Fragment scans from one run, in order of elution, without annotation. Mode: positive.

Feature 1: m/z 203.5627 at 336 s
• 184.1134 — 999
• 98.9890 — 165
• 144.9918 — 150
• 135.0074 — 149
• 84.9612 — 130
• 197.0144 — 102
• 178.9773 — 98

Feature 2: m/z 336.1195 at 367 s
• 336.1201 — 999
• 250.9364 — 465
• 290.8954 — 356
• 308.9089 — 343
• 312.9188 — 217
• 265.1296 — 199

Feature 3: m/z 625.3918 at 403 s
• 622.0291 — 999
• 623.0320 — 253
• 540.0056 — 102
• 477.9875 — 47
• 558.0157 — 46
• 625.3932 — 43
• 393.9710 — 23
• 455.9878 — 20
• 475.9926 — 20
• 541.0098 — 20

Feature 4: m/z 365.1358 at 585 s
• 90.9766 — 999
• 365.1367 — 550
• 158.9648 — 449
• 226.9503 — 197
• 240.9192 — 70
• 184.8853 — 54
• 226.9277 — 53

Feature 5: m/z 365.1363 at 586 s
• 90.9768 — 999
• 158.9650 — 809
• 365.1350 — 592
• 226.9510 — 303
• 300.8823 — 142
• 184.8878 — 83

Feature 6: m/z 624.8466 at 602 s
• 622.0289 — 999
• 623.0331 — 156
• 540.0071 — 107
• 226.9516 — 58
• 558.0155 — 31
• 477.9879 — 30
• 216.9231 — 29
• 158.9640 — 27
• 541.0090 — 20

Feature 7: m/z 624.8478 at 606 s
• 622.0293 — 999
• 623.0320 — 175
• 540.0057 — 122
• 226.9511 — 61
• 477.9871 — 42
• 216.9215 — 34
• 558.0167 — 33
• 475.9965 — 33
• 158.9632 — 24
• 393.9713 — 20

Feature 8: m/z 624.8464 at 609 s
• 622.0297 — 999
• 623.0320 — 157
• 540.0037 — 101
• 226.9521 — 64
• 477.9907 — 44
• 216.9232 — 43
• 558.0137 — 39
• 158.9653 — 27
• 393.9719 — 24
• 455.9899 — 21

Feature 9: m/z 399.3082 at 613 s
• 399.3073 — 999
• 129.9879 — 215
• 90.9797 — 111
• 379.3105 — 64

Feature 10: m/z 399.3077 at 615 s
• 399.3087 — 999
• 129.9884 — 185
• 397.2960 — 65

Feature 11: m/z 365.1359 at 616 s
• 90.9766 — 999
• 158.9643 — 638
• 365.1349 — 488
• 226.9528 — 273
• 158.9421 — 37

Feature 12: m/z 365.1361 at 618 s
• 90.9772 — 999
• 158.9642 — 629
• 365.1366 — 487
• 226.9519 — 218
• 161.0187 — 60

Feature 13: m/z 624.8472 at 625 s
• 622.0294 — 999
• 623.0328 — 207
• 226.9521 — 109
• 540.0056 — 92
• 216.9219 — 63
• 158.9648 — 48
• 558.0172 — 44
• 477.9908 — 44
• 90.9765 — 25
• 218.9204 — 22
• 393.9706 — 21
• 475.9938 — 20

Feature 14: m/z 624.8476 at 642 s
• 622.0287 — 999
• 623.0320 — 158
• 226.9518 — 110
• 216.9228 — 89
• 540.0052 — 87
• 158.9637 — 58
• 477.9870 — 50
• 558.0154 — 46
• 413.9754 — 23
• 393.9691 — 21
• 352.8951 — 20
• 90.9777 — 20
• 218.9183 — 20

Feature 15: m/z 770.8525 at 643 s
• 226.9513 — 999
• 362.9251 — 254
• 158.9652 — 174
• 430.9134 — 143
• 90.9763 — 77
• 294.9385 — 67
• 265.9636 — 61
• 767.7841 — 58
• 216.9232 — 56
• 227.9577 — 35
• 768.0358 — 23

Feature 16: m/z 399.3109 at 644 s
• 399.3091 — 999
• 129.9875 — 228
• 397.2976 — 65
• 90.9770 — 53
• 379.3091 — 53

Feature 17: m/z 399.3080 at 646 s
• 399.3082 — 999
• 129.9877 — 273
• 90.9784 — 105
• 85.9991 — 60
• 135.0036 — 57
• 197.9728 — 55
• 397.2888 — 47

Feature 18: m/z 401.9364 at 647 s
• 399.3085 — 999
• 129.9875 — 495
• 400.3103 — 249
• 90.9783 — 146
• 197.9753 — 102
• 265.9662 — 66
• 337.1028 — 55
• 399.2079 — 54
• 226.9522 — 52

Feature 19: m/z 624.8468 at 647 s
• 622.0291 — 999
• 623.0312 — 146
• 226.9520 — 141
• 540.0055 — 93
• 216.9228 — 68
• 158.9625 — 48
• 558.0162 — 40
• 477.9856 — 30
• 90.9749 — 23
• 455.9863 — 20

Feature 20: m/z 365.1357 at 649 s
• 90.9772 — 999
• 158.9640 — 601
• 365.1354 — 432
• 226.9512 — 239
• 129.9883 — 29

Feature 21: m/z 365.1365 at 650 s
• 90.9770 — 999
• 158.9644 — 621
• 365.1345 — 470
• 226.9496 — 205
• 159.9687 — 48
• 243.0999 — 34

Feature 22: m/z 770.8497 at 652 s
• 226.9517 — 999
• 362.9271 — 216
• 158.9641 — 134
• 430.9140 — 102
• 227.9539 — 77
• 294.9385 — 67
• 265.9629 — 66
• 767.7908 — 56
• 767.5287 — 39
• 768.0345 — 37
• 216.9227 — 33
• 498.9098 — 33
• 228.9553 — 23
• 243.9421 — 21
• 90.9772 — 21
• 197.9723 — 20

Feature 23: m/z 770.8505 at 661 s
• 226.9514 — 999
• 362.9272 — 223
• 158.9638 — 156
• 430.9136 — 154
• 294.9370 — 111
• 265.9631 — 64
• 90.9754 — 53
• 227.9536 — 43
• 767.7878 — 41
• 768.0228 — 37
• 498.9018 — 36
• 753.2717 — 35
• 767.5251 — 31
• 216.9199 — 27
• 768.5318 — 20

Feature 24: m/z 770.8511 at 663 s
• 226.9517 — 999
• 362.9279 — 255
• 158.9641 — 163
• 430.9148 — 111
• 265.9613 — 60
• 90.9777 — 60
• 294.9367 — 55
• 767.7813 — 50
• 227.9519 — 32
• 498.9048 — 26
• 216.9208 — 25
• 768.0300 — 23

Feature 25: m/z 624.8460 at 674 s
• 622.0282 — 999
• 226.9504 — 149
• 623.0318 — 138
• 540.0035 — 92
• 216.9205 — 61
• 158.9644 — 48
• 90.9769 — 33
• 477.9854 — 30
• 558.0188 — 29
• 218.9215 — 24
• 455.9883 — 23
• 265.9625 — 23
• 129.9898 — 22

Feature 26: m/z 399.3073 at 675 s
• 399.3066 — 999
• 129.9869 — 397
• 90.9763 — 116
• 397.2948 — 72
• 197.9741 — 58
• 379.3154 — 46

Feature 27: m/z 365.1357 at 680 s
• 90.9769 — 999
• 158.9634 — 711
• 365.1345 — 651
• 226.9523 — 341
• 159.9657 — 32

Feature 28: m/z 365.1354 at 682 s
• 90.9767 — 999
• 158.9639 — 682
• 365.1362 — 506
• 226.9526 — 241
• 129.9881 — 29

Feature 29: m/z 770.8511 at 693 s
• 226.9515 — 999
• 362.9257 — 221
• 158.9639 — 169
• 430.9151 — 114
• 90.9769 — 78
• 294.9380 — 65
• 265.9621 — 40
• 767.7814 — 39
• 768.0336 — 34
• 227.9549 — 30
• 498.8957 — 24

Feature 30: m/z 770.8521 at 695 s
• 226.9513 — 999
• 362.9258 — 304
• 158.9650 — 194
• 430.9120 — 125
• 294.9362 — 90
• 90.9781 — 60
• 227.9539 — 53
• 265.9636 — 46
• 767.7747 — 46
• 768.0317 — 38
• 498.9046 — 31
• 129.9870 — 28
• 363.9270 — 25
• 216.9249 — 22
• 768.5304 — 22

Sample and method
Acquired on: impact
Run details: method: C18 reverse phase, positive ESI, Bruker Maxis Impact; run type: standard; extract: methanol-water (1:1)
Project: SEED Grants - - Fecal
Repository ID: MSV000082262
